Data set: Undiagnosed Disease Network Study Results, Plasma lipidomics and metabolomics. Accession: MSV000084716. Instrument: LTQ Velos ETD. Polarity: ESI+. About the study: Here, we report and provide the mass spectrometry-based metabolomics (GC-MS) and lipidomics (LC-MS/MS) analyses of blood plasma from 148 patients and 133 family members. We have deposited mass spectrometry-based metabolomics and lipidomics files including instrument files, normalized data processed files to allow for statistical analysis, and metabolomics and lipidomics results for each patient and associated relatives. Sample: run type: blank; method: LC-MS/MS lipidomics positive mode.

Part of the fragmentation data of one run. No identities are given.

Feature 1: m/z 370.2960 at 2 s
81.0668/10 95.0734/3 98.0573/12 122.9816/100 154.0367/45 199.0147/19 217.1315/9 339.1341/11

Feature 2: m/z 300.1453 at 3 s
106.0557/14 123.9688/4 146.9292/4 151.1483/4 199.0961/13 200.1118/5 211.1274/11 219.8823/6 240.1018/13 256.9737/5 258.7663/6 271.0811/9 280.1072/23 283.1539/100

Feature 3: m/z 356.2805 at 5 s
81.0881/6 84.0890/4 98.0910/5 123.0054/100 123.8815/2 128.9304/5 139.9431/75 154.1478/37 155.0773/3 185.1040/11 199.1233/5 211.2099/3 217.1760/2 220.9583/5 235.1615/2 244.0118/2 246.1473/7 271.1479/6 296.9204/2 311.2182/3 337.2045/3 338.0099/6 338.9809/10 356.2801/36

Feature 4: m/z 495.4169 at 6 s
140.1099/67 141.0540/9 154.0611/26 239.0344/3 342.2808/62 343.3996/5 356.3053/100 357.2102/7 366.0638/2 367.1608/3 379.2736/2 389.2570/3 410.9922/2 418.1610/2 419.8452/2 434.9757/3 436.0607/3 437.2042/4 439.2836/4 464.3988/42 465.4227/2 477.1514/8 477.9915/4

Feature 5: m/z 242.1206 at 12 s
82.9752/4 106.0274/7 123.1306/100 123.8914/36 129.0999/4 156.1195/9 182.0645/61 183.0695/5 183.8706/3 196.1973/11 214.1567/35 215.1870/9 223.9766/28

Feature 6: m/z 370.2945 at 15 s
95.1223/2 98.0717/9 123.0130/100 154.0490/45 155.0170/3 199.0559/26 217.0698/10 314.1700/2 339.2280/7

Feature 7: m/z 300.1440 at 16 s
199.2543/9 200.1849/7 209.8426/4 212.0754/7 236.1883/2 242.0663/11 258.2993/4 258.9688/7 270.2497/11 276.9139/7 282.2723/59 283.2679/100 284.2034/5

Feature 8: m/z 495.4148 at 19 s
123.0573/7 140.0401/62 154.1021/16 239.1892/2 261.0154/2 342.2747/70 343.2697/7 356.2302/100 357.3273/3 410.9488/5 435.0317/3 439.2246/3 464.2130/33 465.2255/5 476.6506/3 477.3224/13 478.1837/3

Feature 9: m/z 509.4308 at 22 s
123.0930/3 154.0049/26 356.1961/100 357.1025/10 478.3851/26 479.3813/3

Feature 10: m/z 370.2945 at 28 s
95.0222/7 98.0930/13 123.0485/100 139.1044/4 154.1084/41 199.0883/26 217.1763/10 339.3191/9

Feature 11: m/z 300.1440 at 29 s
106.0643/59 108.0102/8 160.1111/14 169.0431/34 182.1059/15 211.0739/16 218.2166/16 227.0763/6 239.2581/4 242.2843/19 253.2298/11 254.1999/9 256.0994/19 257.3253/37 265.3192/20 282.0905/73 283.1984/100

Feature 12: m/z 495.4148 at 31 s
124.0556/3 140.0557/79 154.1063/23 295.0628/2 342.2992/56 343.2784/6 356.2531/100 357.1805/9 410.0255/2 413.1136/3 424.3299/2 435.1115/12 436.8952/7 439.1934/3 464.3230/32 465.2963/4 476.9272/2

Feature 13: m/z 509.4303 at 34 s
123.1131/3 154.0970/26 356.3059/100 478.4252/28 491.2260/2

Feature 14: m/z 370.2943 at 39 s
81.0974/11 95.0566/3 98.1232/8 122.9938/100 139.0181/2 154.0092/48 185.0493/3 199.0429/31 217.0782/10 339.2505/8

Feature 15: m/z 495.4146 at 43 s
123.0203/8 140.0430/100 154.0706/22 155.0841/3 342.1798/78 356.1876/91 357.1987/5 409.8064/4 411.1469/3 412.8804/3 420.8413/3 432.8354/2 435.0818/11 437.1270/11 439.1576/3 439.9990/3 460.1151/3 464.3300/42 465.4227/3 477.0968/10 478.1710/4

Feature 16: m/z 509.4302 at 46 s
123.0205/3 154.0561/28 356.2048/100 478.3087/27 491.1706/2

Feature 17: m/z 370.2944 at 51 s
81.0351/8 98.1357/10 121.0728/3 123.0478/100 154.1125/32 199.0291/29 217.1124/7 339.3634/7 352.2576/3

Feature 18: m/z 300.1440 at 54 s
90.1108/15 200.0717/34 212.0118/71 216.0043/28 223.1004/7 242.1711/30 244.0616/20 255.9508/16 257.2326/10 258.0025/19 267.2660/12 273.3364/22 282.2213/100 283.1919/73

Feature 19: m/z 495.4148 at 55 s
123.1069/8 140.0530/85 154.0791/16 273.0669/3 279.1745/2 342.2668/87 343.2862/13 356.2617/100 357.2641/9 359.8756/2 378.8524/4 402.8523/4 413.0649/3 421.7345/4 424.0810/3 432.8484/5 434.8806/12 436.0150/2 436.9023/4 439.2993/3 459.0374/3 464.2432/20 465.3122/5 478.1782/5 479.3044/5

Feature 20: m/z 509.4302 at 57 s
123.0285/3 154.0965/30 356.1977/100 357.2371/3 478.2762/30

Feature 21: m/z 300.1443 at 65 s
122.0842/6 142.0835/8 156.9529/18 167.8328/24 200.1348/32 204.7585/11 214.7656/19 220.2531/27 225.2855/19 239.9294/7 240.9412/28 258.0035/24 259.0770/14 272.2461/23 282.3311/100 283.2272/79

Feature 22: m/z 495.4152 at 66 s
123.0778/2 140.1242/84 154.0264/14 268.2200/3 287.2519/3 295.1144/2 342.3075/64 343.2851/5 355.3250/6 356.2500/100 357.1736/4 375.0455/4 411.2061/3 412.8560/3 424.3291/3 434.9453/7 439.2394/2 450.9284/3 460.2771/2 464.3469/44 465.3410/7 477.1449/5 478.1584/4 479.1681/5 487.8250/3

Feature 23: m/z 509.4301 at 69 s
154.0519/27 356.2107/100 478.2916/26

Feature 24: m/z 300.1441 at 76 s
106.0261/15 119.1377/10 121.9679/8 199.0837/13 200.0902/12 214.7520/25 225.2551/11 230.1940/20 232.1716/19 242.0617/53 254.1685/13 258.9067/14 265.2946/10 274.2378/26 282.1804/44 283.1329/100

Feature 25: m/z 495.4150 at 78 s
123.1361/5 140.0764/93 154.1283/22 255.1103/2 333.0878/2 342.3645/42 343.3680/6 356.3800/100 357.3077/3 375.3006/3 377.0401/3 393.8157/2 410.9044/4 435.8239/6 436.9469/8 437.9943/2 439.2733/8 453.0233/3 464.4773/55 465.4426/4 477.0957/10 478.3699/11

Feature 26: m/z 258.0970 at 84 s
93.0370/5 106.0786/32 128.0696/13 142.0934/12 142.9569/17 151.0166/6 163.9933/13 197.9908/9 216.9798/9 240.1821/35 241.2050/100

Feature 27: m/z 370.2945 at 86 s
79.1093/3 81.1132/9 98.1229/11 121.1318/3 123.0167/100 154.1332/42 199.1532/31 339.3127/13 353.3415/3

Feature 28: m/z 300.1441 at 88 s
105.9973/7 165.0654/9 167.9622/14 199.0773/14 214.1754/16 229.2284/36 239.9053/58 241.3029/34 242.1037/7 242.8203/7 258.9115/16 273.0812/13 277.0834/8 283.2282/100

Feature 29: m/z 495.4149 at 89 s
123.1031/6 140.0871/98 154.1506/29 342.3569/73 343.2943/3 347.1614/2 356.2505/100 357.3420/3 408.9229/3 410.9314/5 412.9919/3 414.0810/2 434.9733/4 435.9200/4 437.2211/5 439.1154/10 453.4284/3 458.9867/3 464.3622/37 465.3965/8 477.0400/11 477.7841/3 478.7589/8

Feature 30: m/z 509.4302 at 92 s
123.0125/3 154.0092/30 356.1980/100 478.2862/25

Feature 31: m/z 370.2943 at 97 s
81.0779/12 95.1314/4 98.1331/9 120.9702/2 123.0508/100 154.1004/37 199.1578/20 216.9084/9 339.3477/10

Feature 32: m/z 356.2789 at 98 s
81.0859/12 85.0219/4 93.0180/2 98.1025/7 123.0919/100 140.1335/50 154.2029/12 185.0203/3 199.1211/7 220.8524/3 240.1952/2 273.7455/2 296.2756/3 296.8838/3 300.2222/3 320.9891/2 338.1697/5 339.3534/6 340.3683/4

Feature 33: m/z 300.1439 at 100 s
172.0840/10 181.9906/6 198.1763/11 200.1477/29 204.0309/10 207.2116/8 214.9375/11 223.2784/15 226.1807/17 239.0218/5 240.1676/10 241.0164/38 243.0844/5 255.9324/27 257.2745/24 280.3413/5 282.2748/84 283.2384/100 285.1995/7

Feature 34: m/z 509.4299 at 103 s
123.0124/3 154.0040/27 356.1626/100 478.2760/30

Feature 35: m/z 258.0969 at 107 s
125.0325/6 143.0438/8 168.1732/7 188.1566/15 197.1409/50 200.1315/8 216.1274/13 229.1141/8 240.0730/100 241.2346/81 241.8999/18

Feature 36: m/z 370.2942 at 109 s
95.0888/5 123.0504/100 154.1194/33 199.0881/17 217.1652/11 339.2885/9 352.3164/2

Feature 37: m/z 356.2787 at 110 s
81.1015/5 95.0565/9 98.0452/2 119.0914/3 121.0792/2 123.0711/100 140.0929/75 149.0551/2 154.1882/25 185.1938/10 199.2343/4 213.2537/3 217.2125/2 271.0116/3 297.0878/5 299.1342/11 300.1610/3 311.1639/7 314.9206/3 324.2679/3 325.6835/4 339.3546/2

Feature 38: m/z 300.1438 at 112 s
83.0904/20 106.1209/7 112.0369/7 115.9944/7 130.9951/7 170.1323/14 176.0266/13 202.1096/9 210.2621/6 214.1564/15 214.9528/8 230.0992/13 240.8050/65 242.1028/34 247.2640/15 254.0822/12 277.1550/20 282.1768/48 283.1798/100

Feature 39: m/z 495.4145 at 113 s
140.0017/100 151.1078/3 154.1587/26 324.3072/2 342.3509/68 355.1024/3 356.2892/99 357.3441/3 379.9819/3 393.2159/3 399.0550/2 407.2790/4 412.6947/3 433.3559/6 434.9797/8 436.2334/3 436.8743/2 439.3234/10 451.2997/3 456.9420/3 459.3270/3 464.2826/53 465.5511/7 477.1664/13 477.9267/14 478.5636/8 480.0287/2

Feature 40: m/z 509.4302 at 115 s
123.0665/2 154.0456/22 356.3110/74 357.4390/2 478.3793/24 509.4265/100

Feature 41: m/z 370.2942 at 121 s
95.0767/3 98.0773/11 123.0299/100 154.0639/38 199.0885/21 217.1977/9 339.2523/7 353.1459/2

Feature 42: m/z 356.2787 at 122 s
76.9940/4 79.0235/3 84.0888/2 98.1346/5 121.0331/3 123.0991/100 124.0995/3 140.1288/78 154.1127/20 155.8735/5 185.1491/6 199.1060/2 217.2194/3 223.2504/4 256.1166/6 296.0197/5 297.0662/4 311.2319/7 321.0829/4 325.2467/10 326.8884/3 339.1306/8

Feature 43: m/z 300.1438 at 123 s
125.0833/8 164.1623/4 181.8532/7 183.9323/7 193.1867/12 205.2592/8 226.1634/13 233.9827/7 240.2171/9 240.8214/11 242.1536/6 263.0477/5 272.8921/17 282.1575/75 283.1531/100 285.1803/8

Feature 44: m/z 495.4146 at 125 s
123.0736/15 140.1226/98 141.0550/3 154.1827/19 342.2241/96 343.2317/5 356.2961/100 357.3275/7 374.2552/3 402.7700/2 410.0132/4 410.9860/3 434.0674/3 435.1392/15 436.0997/4 436.8989/4 439.3124/3 440.1789/3 449.2666/4 451.0901/3 456.9105/3 459.8430/2 464.3738/49 465.2900/9 477.2892/11 478.1618/6 479.2604/4 481.1794/5

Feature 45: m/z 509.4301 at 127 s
123.0619/3 154.1104/25 356.2503/100 357.2048/4 478.4117/27 491.1523/2

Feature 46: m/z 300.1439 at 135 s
105.9650/5 117.9964/12 122.9219/6 126.8545/5 142.1732/3 143.0367/3 171.2015/3 211.1776/5 226.2182/5 238.0645/3 240.1278/3 241.1165/27 242.1491/10 253.2244/6 255.2293/21 257.1911/6 268.1248/2 282.1679/23 283.1272/100 283.9906/9

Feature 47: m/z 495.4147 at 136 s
140.1253/100 141.1077/5 154.1001/22 183.0351/2 309.0716/3 342.2558/67 343.3112/5 356.3398/81 357.2733/4 365.0995/3 375.2108/4 377.0232/7 397.0750/6 398.1484/4 409.3495/4 437.1299/5 439.5029/5 464.3804/28 477.0320/9 478.1305/11

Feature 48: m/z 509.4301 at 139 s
123.0580/3 154.0893/27 356.2256/100 357.2572/4 478.3413/32 479.3482/3 492.2553/7

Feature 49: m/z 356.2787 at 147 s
87.0085/2 95.0626/6 121.0707/3 123.0554/100 140.1288/69 147.0901/3 150.9527/2 154.1703/18 185.0625/5 186.1365/3 193.2334/2 199.2493/4 207.2442/2 251.2821/4 269.1697/20 282.2368/6 283.2195/7 292.7321/4 296.0650/2 297.1633/12 300.1040/3 311.3128/3 325.1897/6 326.3009/2 337.1619/4 338.2792/27 339.1721/13 347.9526/4

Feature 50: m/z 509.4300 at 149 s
123.0701/3 154.0842/26 356.2541/100 357.2214/3 478.3596/32

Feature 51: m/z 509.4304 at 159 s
123.0071/3 154.0882/25 356.2845/100 357.1895/4 426.9393/2 478.4692/26
